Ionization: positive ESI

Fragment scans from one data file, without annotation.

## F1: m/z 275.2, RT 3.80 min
x: [77.7,81.1,85.0,98.8,231.9,246.5,275.2]
int: [57,80,57,61,71,65,100]

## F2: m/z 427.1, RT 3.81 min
x: [72.1,73.0,97.3,103.1,105.8,156.2,162.1,212.2,245.4]
int: [76,80,79,78,76,85,81,81,100]

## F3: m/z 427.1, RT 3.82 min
x: [73.7,74.8,82.2,99.8,120.8,131.1,145.0,220.1,234.7,258.0]
int: [51,57,60,53,57,67,55,100,72,58]

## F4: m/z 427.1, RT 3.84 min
x: [122.6,135.3,145.2,207.7,215.8,228.6,304.2,359.0,376.1]
int: [16,14,14,18,100,15,18,16,16]

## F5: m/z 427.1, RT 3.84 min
x: [70.6,88.2,139.4,158.7,220.1,274.3,346.0,387.3]
int: [62,54,59,72,100,58,71,60]

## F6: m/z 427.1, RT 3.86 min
x: [54.4,57.8,62.4,96.9,220.1,232.6,253.9,306.0,315.5,325.9]
int: [48,54,52,49,100,70,57,57,50,62]

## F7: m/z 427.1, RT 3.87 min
x: [61.3,64.9,82.9,116.6,135.9,215.8,231.6,394.0]
int: [16,15,22,17,17,100,16,18]

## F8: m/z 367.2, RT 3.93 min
x: [74.2,173.1,203.1,216.4,217.1,304.0,334.4,367.2]
int: [4,8,25,22,7,4,5,100]

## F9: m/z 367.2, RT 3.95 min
x: [67.4,68.9,78.6,86.3,152.6,220.1,222.1,273.0]
int: [73,72,80,82,69,100,71,74]

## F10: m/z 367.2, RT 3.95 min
x: [58.0,61.9,82.6,85.6,113.7,183.3,220.1,225.9,304.1,346.0]
int: [61,59,57,62,59,59,100,77,66,66]

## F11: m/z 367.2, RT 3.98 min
x: [54.6,191.5,206.3,216.4,216.4,231.1,322.3,367.2]
int: [19,21,24,44,46,21,19,100]

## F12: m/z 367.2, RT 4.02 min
x: [51.0,77.6,85.5,97.8,145.4,216.4,216.4,259.8,279.8,304.3]
int: [42,44,39,40,40,100,85,48,44,48]

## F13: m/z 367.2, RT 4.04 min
x: [50.3,50.6,52.1,54.0,216.4,263.2,343.2,367.1]
int: [18,20,19,17,100,16,22,19]

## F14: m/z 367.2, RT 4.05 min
x: [100.1,130.9,145.3,146.8,203.6,216.4,216.4,304.3,311.3,314.6]
int: [24,25,24,25,27,42,100,26,29,27]

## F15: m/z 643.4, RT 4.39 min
x: [71.5,74.6,78.8,98.3,102.6,110.9,119.9,262.7,304.3,373.1,599.4,643.4]
int: [2,2,2,2,3,2,2,2,4,2,32,100]

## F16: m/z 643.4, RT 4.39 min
x: [81.9,95.9,106.4,152.4,158.2,220.0,220.1,248.2,599.4,643.4]
int: [57,56,57,59,51,62,57,64,100,78]

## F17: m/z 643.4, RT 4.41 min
x: [58.8,62.2,73.7,91.5,112.4,119.0,304.3,599.4,643.4]
int: [5,4,4,4,5,5,8,38,100]

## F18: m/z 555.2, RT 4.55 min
x: [177.1,189.1,355.1,373.2,383.1,401.2,555.2]
int: [5,5,4,12,14,100,29]

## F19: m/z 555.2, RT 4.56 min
x: [61.7,177.1,215.0,383.1,401.2,511.2,537.2,555.2]
int: [3,2,4,5,54,2,3,100]

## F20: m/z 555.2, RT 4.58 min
x: [61.7,215.0,383.1,401.2,511.2,537.2,555.2]
int: [2,2,4,55,2,3,100]

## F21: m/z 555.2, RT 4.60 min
x: [79.4,83.3,104.1,135.3,189.1,220.1,346.6,350.2,526.6]
int: [61,58,59,66,90,100,59,64,76]

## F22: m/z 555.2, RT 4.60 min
x: [61.7,177.1,215.0,373.2,383.1,401.2,537.2,555.2]
int: [3,2,3,3,4,56,4,100]

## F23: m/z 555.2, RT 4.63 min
x: [61.7,61.7,215.0,373.2,383.1,401.2,401.2,555.2]
int: [3,2,8,2,2,42,2,100]

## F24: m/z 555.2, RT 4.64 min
x: [53.5,117.1,124.0,177.1,189.0,220.1,223.7,373.2,383.1,401.2,524.3,555.2]
int: [5,6,5,7,5,8,6,13,9,100,7,75]

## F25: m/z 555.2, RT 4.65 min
x: [61.7,116.8,120.8,158.9,215.0,401.2,511.2,527.2,555.2]
int: [3,2,2,2,18,33,2,2,100]

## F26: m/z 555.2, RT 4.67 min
x: [80.2,128.3,146.3,273.5,281.9,381.4,401.2,555.2]
int: [10,10,9,11,11,10,100,65]

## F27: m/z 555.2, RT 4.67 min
x: [51.5,59.3,69.0,78.0,96.0,109.6,220.1,220.1,534.0,534.1]
int: [64,71,72,61,65,66,100,83,69,64]

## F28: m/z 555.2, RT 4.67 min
x: [109.2,140.7,197.0,215.0,288.9,304.2,401.2,555.2]
int: [4,5,4,39,4,4,36,100]

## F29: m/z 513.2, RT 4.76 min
x: [73.9,130.1,151.6,155.6,162.0,162.8,181.1,189.5,198.1,220.1,307.2,309.2,313.1,437.2,439.2,513.2]
int: [5,5,5,5,8,5,7,5,5,6,43,20,100,77,10,10]

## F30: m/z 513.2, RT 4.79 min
x: [51.3,54.3,61.4,65.1,86.6,130.1,220.1,307.2,313.1,421.4,437.2,487.3]
int: [8,8,9,8,8,12,12,34,100,8,69,10]
